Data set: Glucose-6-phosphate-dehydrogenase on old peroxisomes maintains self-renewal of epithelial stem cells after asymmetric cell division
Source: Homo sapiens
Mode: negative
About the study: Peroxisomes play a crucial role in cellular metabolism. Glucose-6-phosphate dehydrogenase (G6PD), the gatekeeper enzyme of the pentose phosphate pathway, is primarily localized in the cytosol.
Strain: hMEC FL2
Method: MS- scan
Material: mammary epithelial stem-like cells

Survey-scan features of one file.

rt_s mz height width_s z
36 455.100 1.6e4 17 1
39 445.000 6.1e2 20 -
112 455.000 7.2e2 20 -
115 966.000 3.2e2 25 -
165 572.400 1.8e3 25 -
171 573.300 2.7e4 28 1
171 641.300 1.1e3 20 -
174 574.400 8.0e3 22 -
174 641.400 1.1e3 36 -
177 485.300 2.1e4 36 1
177 484.300 1.5e3 31 -
177 563.300 5.3e2 39 -
188 553.300 1.5e3 39 1
191 641.300 6.7e2 22 -
213 553.200 2.6e2 22 -
230 485.300 1.8e3 20 -
233 486.200 5.8e2 11 -
289 573.400 9.4e2 20 -
308 666.000 4.2e2 14 -
342 573.300 5.1e2 48 -
348 520.900 4.2e2 25 -
359 666.000 3.6e2 22 -
404 520.900 5.3e2 42 -
437 452.900 3.8e2 39 -
502 452.900 3.1e2 17 -
513 965.900 4.4e2 56 -
524 520.900 4.2e2 22 -
561 807.400 1.7e3 8 -
572 594.400 3.5e3 17 1
900 520.900 7.5e2 11 -
1021 857.700 9.8e2 20 -
1021 520.900 5.9e2 42 -
1035 861.700 4.9e2 31 -
1102 520.900 6.5e2 36 -
1116 694.700 2.9e3 17 -
1164 452.900 6.8e2 34 -
1169 966.000 5.8e2 14 -
1175 400.900 4.6e2 39 -
1183 520.900 1.0e3 22 -
1189 452.900 4.8e2 31 -
